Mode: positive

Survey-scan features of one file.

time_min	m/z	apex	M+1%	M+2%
2.66	111.020	1.7e1	-	-
2.67	143.047	6.6e0	-	-
2.67	112.956	6.1e0	-	-
2.70	492.141	1.3e1	-	-
2.71	159.969	9.1e0	-	-
2.72	130.010	8.1e0	-	-
2.73	331.198	1.2e1	-	-
2.73	115.967	1.1e1	-	-
2.74	290.173	1.4e1	-	-
2.74	350.056	4.1e0	-	-
2.75	212.090	5.9e0	-	-
2.76	246.150	3.2e1	-	-
2.76	177.055	1.4e1	-	-
2.76	112.960	1.0e1	-	-
2.77	405.164	3.5e1	-	-
2.77	229.124	2.0e1	-	-
2.77	145.932	1.6e1	-	-
2.77	156.969	1.1e1	-	-
2.77	143.962	1.0e1	-	-
2.77	102.090	7.1e0	-	-
2.77	475.075	6.1e0	-	-
2.78	274.183	3.9e1	-	-
2.80	186.960	2.9e1	-	-
2.80	111.986	1.2e1	-	-
2.81	504.255	7.1e0	-	-
2.82	171.993	8.0e0	-	-
2.82	111.020	2.8e1	-	-
2.85	132.104	3.0e1	-	-
2.85	159.031	2.5e1	-	-
2.85	112.014	8.1e0	-	-
2.86	130.970	4.6e1	-	-
2.86	166.093	9.1e0	-	-
2.86	102.100	5.1e0	-	-
2.87	143.126	1.1e1	-	-
2.88	236.941	6.1e0	-	-
2.89	347.187	1.5e1	-	-
2.89	110.018	1.4e1	-	-
2.89	100.506	8.1e0	-	-
2.90	360.221	2.1e1	-	-
2.91	158.005	1.3e1	-	-
2.92	116.071	7.1e0	-	-
2.93	335.124	2.8e1	-	-
2.93	115.965	1.5e1	-	-
2.93	100.513	1.3e1	-	-
2.93	171.997	1.3e1	-	-
2.93	112.018	1.1e1	-	-
2.94	186.958	3.8e1	-	-
2.94	169.980	1.1e1	-	-
2.95	120.083	6.6e0	-	-
2.96	159.963	1.1e1	-	-
2.98	102.093	1.4e1	-	-
2.99	114.979	9.1e0	-	-
3.00	358.177	1.0e1	-	-
3.01	111.022	2.6e1	-	-
3.01	149.956	6.1e0	-	-
3.02	154.998	1.3e1	-	-
3.02	261.137	1.3e1	-	-
3.03	171.998	8.1e0	-	-
3.03	139.994	7.1e0	-	-
3.04	112.016	1.3e1	-	-
3.04	184.979	8.1e0	-	-
3.04	158.005	1.5e1	-	-
3.04	143.955	7.1e0	-	-
3.04	137.982	5.1e0	-	-
3.05	206.049	3.6e1	-	-
3.05	114.972	1.6e1	-	-
3.05	145.929	7.7e0	-	-
3.06	169.982	1.5e1	-	-
3.06	338.198	7.1e0	-	-
3.07	757.199	1.4e1	-	-
3.08	143.961	1.4e1	-	-
3.11	202.949	7.1e0	-	-
3.12	266.162	9.1e0	-	-
3.14	376.181	1.0e1	-	-
3.15	702.181	9.5e0	-	-
3.15	128.955	4.7e1	-	-
3.16	186.963	3.4e1	-	-
3.16	182.987	1.3e1	-	-
3.16	886.227	1.0e1	-	-
3.17	111.984	1.3e1	-	-
3.19	159.094	2.6e1	-	-
3.19	102.094	1.0e1	-	-
3.20	146.062	4.5e1	-	-
3.20	192.067	2.9e1	-	-
3.20	221.090	1.0e1	-	-
3.21	112.019	1.6e1	-	-
3.22	353.093	4.1e1	-	-
3.22	112.957	1.3e1	-	-
3.23	406.143	3.8e1	-	-
3.23	231.067	2.0e1	-	-
3.24	166.092	1.6e1	-	-
3.24	160.966	5.1e0	-	-
3.25	743.215	1.4e1	-	-
3.26	115.968	1.6e1	-	-
3.26	143.961	1.0e1	-	-
3.27	202.954	5.1e0	-	-
3.31	171.067	4.1e1	-	-
3.31	533.159	1.1e1	-	-
3.32	128.954	4.7e1	-	-
3.32	117.940	5.1e0	-	-
3.34	112.966	8.7e0	-	-
3.34	262.164	6.1e0	-	-
3.37	111.979	1.2e1	-	-
3.39	186.959	3.5e1	-	-
3.40	551.924	2.6e1	-	-
3.40	147.046	1.8e1	-	-
3.40	149.955	7.1e0	-	-
3.41	435.183	8.1e0	-	-
3.42	117.933	5.1e0	-	-
3.42	145.936	1.4e1	-	-
3.44	128.950	3.8e1	-	-
3.44	158.000	1.6e1	-	-
3.44	114.973	1.0e1	-	-
3.44	102.014	6.1e0	-	-
3.45	307.117	4.1e0	-	-
3.47	130.012	8.1e0	-	-
3.48	265.160	1.9e1	-	-
3.48	155.002	1.2e1	-	-
3.48	474.262	8.4e0	-	-
3.48	227.183	8.1e0	-	-
3.49	115.966	1.1e1	-	-
3.51	159.964	1.4e1	-	-
3.52	169.979	1.4e1	-	-
3.52	111.981	1.2e1	-	-
3.53	457.122	4.6e1	-	-
3.53	110.022	1.3e1	-	-
3.53	300.198	9.1e0	-	-
3.53	259.108	1.4e1	-	-
3.53	130.008	8.1e0	-	-
3.53	376.164	7.0e0	-	-
3.54	171.990	8.1e0	-	-
3.55	117.092	4.4e1	-	-
3.55	163.097	3.8e1	-	-
3.56	102.094	8.8e0	-	-
3.57	115.966	1.3e1	-	-
3.58	245.192	2.9e1	-	-
3.58	112.020	1.7e1	-	-
3.58	292.130	1.0e1	-	-
3.58	117.943	6.1e0	-	-
3.59	634.576	2.0e1	-	-
3.59	158.009	1.3e1	-	-
3.59	724.068	1.2e1	-	-
3.60	1163.338	4.2e1	-	-
3.61	595.117	8.2e0	-	-
3.61	156.970	7.1e0	-	-
3.62	427.159	1.8e1	-	-
3.62	143.956	9.2e0	-	-
3.63	309.143	7.1e0	-	-
3.64	102.018	9.1e0	-	-
3.64	697.056	4.1e0	-	-
3.65	171.996	1.0e1	-	-
3.65	391.104	1.0e1	-	-
3.69	147.049	2.8e1	-	-
3.69	117.966	5.2e0	-	-
3.70	110.016	1.1e1	-	-
3.70	130.007	7.1e0	-	-
3.71	241.896	9.1e0	-	-
3.73	102.089	6.1e0	-	-
3.74	158.005	1.2e1	-	-
3.75	728.230	1.1e1	-	-
3.75	100.508	1.0e1	-	-
3.76	111.020	3.8e1	-	-
3.76	143.962	1.0e1	-	-
3.78	407.177	3.9e1	-	-
3.78	111.987	1.5e1	-	-
3.78	114.976	1.0e1	-	-
3.79	145.939	1.0e1	-	-
3.80	681.083	4.4e1	-	-
3.80	1213.247	8.1e0	-	-
3.81	609.112	3.4e1	-	-
3.81	177.059	2.5e1	-	-
3.81	143.954	7.6e0	-	-
3.82	339.546	1.2e1	-	-
3.83	582.919	2.5e1	-	-
3.84	338.554	3.1e1	-	-
3.84	111.024	3.0e1	-	-
3.84	924.128	1.7e1	-	-
3.84	585.650	1.4e1	-	-
3.84	156.971	7.1e0	-	-
3.85	607.607	3.8e1	-	-
3.85	350.179	1.7e1	-	-
3.85	1796.393	1.5e1	-	-
3.86	603.134	4.6e1	-	-
3.86	1741.445	4.5e1	86	-
3.86	141.961	3.3e1	-	-
3.86	585.166	3.0e1	-	-
3.86	123.117	1.2e1	-	-
3.86	117.956	5.0e0	-	-
3.87	600.112	4.5e1	-	-
3.88	618.084	2.8e1	-	-
3.89	169.051	1.7e1	-	-
3.90	186.958	1.8e1	-	-
3.90	182.987	1.2e1	-	-
3.91	613.815	3.0e1	-	-
3.91	524.177	2.7e1	-	-
3.92	1276.237	3.6e1	-	-
3.92	669.081	1.6e1	-	-
3.92	633.152	4.2e1	-	-
3.92	114.971	8.2e0	-	-
3.93	115.969	8.1e0	-	-
3.93	335.039	6.1e0	-	-
3.94	1003.121	6.1e0	-	-
3.95	787.205	2.9e1	-	-
3.95	143.967	1.0e1	-	-
3.95	139.998	6.1e0	-	-
3.96	186.963	2.9e1	-	-
3.96	349.146	1.3e1	-	-
3.97	640.281	4.3e1	54	-
3.97	177.056	2.2e1	-	-
3.97	423.167	1.8e1	-	-
3.97	112.016	1.5e1	-	-
3.97	461.255	1.4e1	-	-
3.98	432.005	4.4e1	-	-
3.98	171.995	1.0e1	-	-
3.99	728.032	7.1e0	-	-
4.00	726.031	4.0e1	-	-
4.00	353.064	3.5e1	-	-
4.00	727.017	1.7e1	-	-
4.00	112.969	1.1e1	-	-
4.01	442.137	3.0e1	-	-
4.01	378.189	1.1e1	-	-
4.02	128.955	4.2e1	-	-
4.02	263.143	1.9e1	-	-
4.03	661.312	2.3e1	-	-
4.04	416.232	2.6e1	-	-
4.04	432.289	1.7e1	-	-
4.04	100.510	8.1e0	-	-
4.08	436.029	4.4e1	-	-
4.08	111.984	1.6e1	-	-
4.10	592.265	2.6e1	-	-
4.11	481.103	1.6e1	-	-
4.12	448.099	3.7e1	-	-
4.12	115.968	1.3e1	-	-
4.14	128.956	3.6e1	-	-
4.14	589.285	2.1e1	-	-
4.14	883.400	1.3e1	-	-
4.14	145.942	1.0e1	-	-
4.15	591.609	4.4e1	-	-
4.15	665.078	3.9e1	-	-
4.16	665.099	4.0e1	-	-
4.16	331.059	1.6e1	-	-
4.16	389.197	8.6e0	-	-
4.17	310.045	2.2e1	-	-
4.18	199.057	1.8e1	-	-
4.19	158.006	1.3e1	-	-
4.19	644.297	1.3e1	-	-
4.19	115.967	1.2e1	-	-
4.20	141.960	4.0e1	-	-
4.20	112.020	2.0e1	-	-
4.20	581.157	2.0e1	-	-
4.20	169.978	1.3e1	-	-
4.22	186.961	3.1e1	-	-
4.22	111.988	2.0e1	-	-
4.22	110.022	1.2e1	-	-
4.22	241.887	1.0e1	-	-
4.24	113.965	4.5e1	-	-
4.24	168.067	3.3e1	-	-
4.24	158.011	1.0e1	-	-
4.25	156.963	6.1e0	-	-
4.27	614.145	9.1e0	-	-
4.28	1837.414	3.8e1	-	-
4.28	633.121	3.7e1	-	-
4.28	1189.318	3.1e1	-	-
4.28	339.081	2.7e1	-	-
4.28	947.159	8.1e0	-	-
4.29	528.049	1.4e1	-	-
4.30	599.398	2.1e1	-	-
4.30	694.106	2.1e1	-	-
4.31	918.404	1.5e1	-	-
4.32	156.970	1.1e1	-	-
4.33	666.217	1.9e1	-	-
4.33	918.383	1.8e1	-	-
4.33	115.965	1.1e1	-	-
4.34	486.177	5.1e0	-	-
4.35	593.153	2.3e1	-	-
4.35	332.229	1.2e1	-	-
4.35	111.522	6.0e0	-	-
4.35	741.217	4.3e1	-	-
4.36	112.015	1.5e1	-	-
4.37	105.036	3.2e1	-	-
4.37	110.025	1.3e1	-	-
4.37	452.241	1.1e1	-	-
4.38	406.065	3.5e1	-	-
4.38	779.191	2.5e1	-	-
4.40	759.861	1.3e1	-	-
4.41	683.103	1.6e1	-	-
4.41	803.195	1.0e1	-	-
4.41	1464.276	3.3e1	-	-
4.41	422.066	1.4e1	-	-
4.42	559.065	2.9e1	-	-
4.42	630.943	2.1e1	-	-
4.42	1874.508	1.4e1	-	-
4.42	1071.718	1.2e1	-	-
4.46	518.230	1.7e1	-	-
4.46	141.095	6.1e0	-	-
4.46	111.520	6.1e0	-	-
4.46	249.118	2.7e1	-	-
4.47	186.959	3.5e1	-	-
4.47	593.149	2.6e1	-	-
4.47	112.021	1.7e1	-	-
4.47	158.007	1.3e1	-	-
4.47	628.015	5.1e0	-	-
4.48	169.975	1.7e1	-	-
4.48	158.002	1.2e1	-	-
4.49	496.226	4.7e1	-	-
4.50	802.243	3.5e1	-	-
4.50	772.236	3.4e1	-	-
4.50	159.970	9.1e0	-	-
4.50	783.189	8.1e0	-	-
4.50	117.946	7.1e0	-	-
4.51	716.405	9.9e0	-	-
4.51	375.226	9.1e0	-	-
4.52	682.156	3.8e1	-	-
4.52	186.963	3.5e1	-	-
4.52	112.018	1.7e1	-	-
4.52	611.172	2.9e1	-	-
4.52	201.122	1.1e1	-	-
4.53	577.153	2.7e1	-	-
4.53	182.989	1.5e1	-	-
4.53	156.972	1.0e1	-	-
4.53	241.891	6.1e0	-	-
4.54	593.166	3.6e1	-	-
4.54	143.981	6.1e0	-	-
4.54	507.117	6.1e0	-	-
4.55	637.204	2.0e1	-	-
4.55	154.997	1.3e1	-	-
4.56	711.188	2.4e1	-	-
4.57	496.229	4.4e1	-	-
4.57	111.988	1.9e1	-	-
4.57	758.220	4.7e1	-	-
4.57	110.021	1.9e1	-	-
4.57	653.131	7.4e0	-	-
4.58	117.965	9.1e0	-	-
4.59	462.778	1.0e1	-	-
4.59	143.955	9.1e0	-	-
4.63	233.088	3.1e1	-	-
4.63	356.226	2.5e1	-	-
4.63	437.986	1.0e1	-	-
4.63	241.888	8.1e0	-	-
4.64	559.169	3.1e1	-	-
4.64	193.092	2.0e1	-	-
4.64	175.077	1.5e1	-	-
4.64	159.966	1.2e1	-	-
4.65	137.062	4.3e1	-	-
4.65	142.967	9.1e0	-	-
4.65	235.178	7.1e0	-	-
4.66	130.972	4.8e1	-	-
4.67	165.059	1.7e1	-	-
4.68	609.186	3.9e1	-	-
4.68	610.201	8.4e0	-	-
4.68	597.201	8.4e0	-	-
4.70	263.097	2.6e1	-	-
4.70	130.009	7.1e0	-	-
4.71	469.177	2.3e1	-	-
4.71	169.979	1.4e1	-	-
4.71	112.966	9.1e0	-	-
4.72	557.186	3.4e1	-	-
4.72	581.155	6.1e0	-	-
4.73	735.909	2.1e1	-	-
4.73	158.007	1.2e1	-	-
4.74	111.020	4.3e1	-	-
4.74	111.989	1.4e1	-	-
4.76	112.017	2.2e1	-	-
4.77	154.994	1.7e1	-	-
4.78	689.218	1.3e1	-	-
4.78	172.001	1.1e1	-	-
4.79	110.020	1.4e1	-	-
4.79	115.967	1.3e1	-	-
4.79	114.972	1.3e1	-	-
4.79	117.940	8.3e0	-	-
4.79	676.315	7.1e0	-	-
4.79	159.966	1.3e1	-	-
4.79	102.091	9.1e0	-	-
4.79	113.016	9.1e0	-	-
4.81	111.022	3.9e1	-	-
4.81	597.180	1.0e1	-	-
4.81	126.960	5.1e0	-	-
4.82	758.703	2.0e1	-	-
4.82	225.081	1.8e1	-	-
4.82	169.980	1.1e1	-	-
4.82	184.990	7.1e0	-	-
4.83	679.087	3.6e1	-	-
4.83	147.047	2.8e1	-	-
4.83	463.131	2.3e1	-	-
4.83	854.647	1.1e1	-	-
4.84	428.072	4.2e1	-	-
4.84	678.086	3.6e1	-	-
4.85	839.171	1.7e1	-	-
4.85	797.138	1.6e1	-	-
4.85	761.392	9.1e0	-	-
4.85	341.148	8.4e0	-	-
4.85	800.190	3.9e1	-	-
4.85	1626.349	2.5e1	-	-
4.85	680.101	1.2e1	-	-
4.85	130.003	5.1e0	-	-
4.86	797.665	4.6e1	-	-
4.86	1263.349	3.2e1	-	-
4.86	648.079	3.1e1	-	-
4.86	414.079	2.4e1	-	-
4.86	833.209	2.3e1	-	-
